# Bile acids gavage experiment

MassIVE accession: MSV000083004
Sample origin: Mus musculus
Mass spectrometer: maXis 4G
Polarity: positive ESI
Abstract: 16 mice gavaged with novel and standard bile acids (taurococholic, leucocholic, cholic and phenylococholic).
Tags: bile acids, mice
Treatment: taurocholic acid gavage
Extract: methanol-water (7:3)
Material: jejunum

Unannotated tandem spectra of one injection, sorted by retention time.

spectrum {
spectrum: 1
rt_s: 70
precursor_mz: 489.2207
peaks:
201.126 : 100
132.106 : 74
247.130 : 47
127.051 : 29
187.107 : 27
229.119 : 22
212.097 : 21
129.107 : 21
166.089 : 21
199.071 : 16
}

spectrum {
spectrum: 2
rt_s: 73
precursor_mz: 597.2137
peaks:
243.132 : 100
197.131 : 33
260.158 : 18
260.195 : 16
171.113 : 16
132.104 : 14
81.038 : 12
261.144 : 11
127.055 : 11
313.113 : 8
}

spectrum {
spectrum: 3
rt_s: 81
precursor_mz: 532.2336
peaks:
230.079 : 100
287.101 : 47
213.051 : 26
133.062 : 25
228.062 : 22
216.099 : 22
270.076 : 20
203.071 : 16
229.123 : 15
231.073 : 14
}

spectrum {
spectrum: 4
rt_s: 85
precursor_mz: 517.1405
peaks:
112.053 : 100
161.061 : 26
244.092 : 15
147.080 : 13
243.130 : 12
130.057 : 12
113.058 : 11
258.140 : 10
201.124 : 10
195.073 : 9
}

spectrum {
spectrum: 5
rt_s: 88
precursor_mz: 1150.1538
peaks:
229.155 : 100
230.159 : 16
231.170 : 13
}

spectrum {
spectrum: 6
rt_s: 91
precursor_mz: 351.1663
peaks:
120.084 : 100
130.052 : 20
108.046 : 17
267.136 : 14
110.073 : 11
121.082 : 10
203.101 : 8
112.046 : 8
203.068 : 7
96.052 : 7
}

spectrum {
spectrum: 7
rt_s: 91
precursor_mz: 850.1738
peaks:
229.153 : 100
230.158 : 13
231.167 : 12
622.033 : 4
}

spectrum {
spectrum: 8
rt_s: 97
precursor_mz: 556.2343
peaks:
110.075 : 100
195.086 : 52
310.117 : 35
556.232 : 20
196.090 : 18
167.097 : 18
147.118 : 12
171.116 : 11
145.067 : 11
510.215 : 11
}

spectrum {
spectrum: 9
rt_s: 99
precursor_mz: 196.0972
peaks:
91.059 : 100
107.053 : 41
137.061 : 38
121.032 : 25
119.053 : 22
136.079 : 15
94.048 : 11
122.037 : 8
92.062 : 7
77.036 : 5
}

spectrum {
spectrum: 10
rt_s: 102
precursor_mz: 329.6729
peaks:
201.088 : 100
183.153 : 26
102.058 : 26
86.101 : 20
110.074 : 20
215.144 : 18
185.095 : 16
244.164 : 15
129.104 : 15
200.107 : 13
}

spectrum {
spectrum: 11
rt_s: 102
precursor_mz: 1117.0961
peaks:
196.097 : 100
179.071 : 19
197.102 : 14
136.079 : 9
922.014 : 8
137.084 : 4
}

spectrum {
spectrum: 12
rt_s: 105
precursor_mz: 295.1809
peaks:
152.059 : 100
112.056 : 63
153.044 : 33
120.085 : 21
84.088 : 17
159.109 : 16
97.032 : 16
147.120 : 15
135.030 : 15
129.109 : 14
}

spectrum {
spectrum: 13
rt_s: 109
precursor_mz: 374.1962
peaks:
262.139 : 100
185.165 : 73
129.105 : 57
147.115 : 41
130.089 : 28
187.072 : 27
145.063 : 24
226.119 : 21
102.059 : 21
274.102 : 19
}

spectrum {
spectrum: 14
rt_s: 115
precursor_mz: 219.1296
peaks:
110.076 : 100
156.079 : 38
120.082 : 13
95.066 : 10
154.077 : 8
84.051 : 7
130.091 : 7
207.128 : 6
173.012 : 6
112.091 : 6
}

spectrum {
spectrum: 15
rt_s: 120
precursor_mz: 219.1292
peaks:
110.075 : 100
156.078 : 61
111.077 : 11
162.106 : 9
86.102 : 8
157.080 : 7
95.064 : 7
207.125 : 5
93.049 : 5
}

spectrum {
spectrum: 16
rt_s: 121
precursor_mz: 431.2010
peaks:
136.066 : 100
215.140 : 32
185.165 : 25
147.113 : 25
129.106 : 21
261.156 : 19
218.113 : 19
244.131 : 19
201.090 : 17
217.083 : 16
}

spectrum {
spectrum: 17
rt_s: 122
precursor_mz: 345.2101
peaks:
183.115 : 100
182.130 : 46
196.061 : 46
86.101 : 36
138.093 : 35
199.110 : 30
84.050 : 26
110.075 : 23
83.065 : 20
229.119 : 19
}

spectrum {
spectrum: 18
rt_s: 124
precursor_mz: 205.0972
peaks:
118.068 : 100
115.057 : 79
143.075 : 78
117.061 : 72
130.068 : 44
142.067 : 38
91.059 : 31
146.062 : 30
144.080 : 29
132.084 : 27
}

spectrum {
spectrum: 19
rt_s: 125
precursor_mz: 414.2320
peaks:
187.110 : 100
183.114 : 71
267.097 : 55
141.107 : 42
211.106 : 29
197.092 : 25
188.107 : 16
225.085 : 16
194.087 : 14
150.059 : 14
}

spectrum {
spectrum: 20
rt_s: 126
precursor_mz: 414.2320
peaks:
187.108 : 100
183.115 : 40
215.141 : 27
267.098 : 24
188.072 : 24
141.105 : 18
146.064 : 17
129.108 : 13
143.119 : 12
183.151 : 12
}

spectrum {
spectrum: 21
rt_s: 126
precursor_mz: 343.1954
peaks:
196.061 : 100
183.113 : 29
171.075 : 23
141.106 : 16
138.095 : 15
195.080 : 14
110.103 : 11
136.045 : 11
142.106 : 11
120.085 : 10
}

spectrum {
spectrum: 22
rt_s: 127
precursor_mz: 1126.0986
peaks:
205.097 : 100
188.072 : 74
206.101 : 15
922.009 : 11
189.075 : 9
}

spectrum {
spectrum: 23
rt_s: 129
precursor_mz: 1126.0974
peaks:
205.098 : 100
188.071 : 72
922.011 : 13
206.101 : 11
189.076 : 8
}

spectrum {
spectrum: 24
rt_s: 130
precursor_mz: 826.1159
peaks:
622.028 : 100
188.071 : 41
205.099 : 16
623.034 : 12
189.073 : 6
206.098 : 5
}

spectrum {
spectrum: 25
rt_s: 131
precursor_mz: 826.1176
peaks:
622.027 : 100
188.072 : 65
205.096 : 26
623.036 : 18
189.075 : 12
}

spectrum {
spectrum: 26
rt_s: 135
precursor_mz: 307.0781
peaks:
152.059 : 100
136.065 : 98
153.044 : 23
230.138 : 21
135.033 : 19
137.068 : 13
272.149 : 13
212.129 : 12
290.152 : 7
175.119 : 6
}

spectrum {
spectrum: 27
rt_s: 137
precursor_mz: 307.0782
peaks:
152.059 : 100
136.064 : 88
230.137 : 26
272.144 : 21
135.032 : 17
153.042 : 15
97.034 : 11
153.059 : 11
212.125 : 9
129.106 : 9
}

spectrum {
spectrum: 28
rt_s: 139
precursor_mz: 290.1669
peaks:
136.064 : 100
152.059 : 76
153.044 : 50
135.035 : 33
110.073 : 20
119.039 : 14
110.040 : 12
137.069 : 8
136.042 : 7
154.045 : 6
}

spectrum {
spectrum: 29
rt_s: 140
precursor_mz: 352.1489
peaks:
120.084 : 100
136.077 : 11
121.091 : 11
102.057 : 8
177.102 : 7
129.104 : 6
91.061 : 4
144.083 : 4
201.124 : 4
}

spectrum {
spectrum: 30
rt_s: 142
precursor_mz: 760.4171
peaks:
760.418 : 100
152.062 : 20
384.118 : 19
390.197 : 18
388.256 : 16
101.074 : 15
501.214 : 15
226.119 : 14
173.094 : 14
201.089 : 14
}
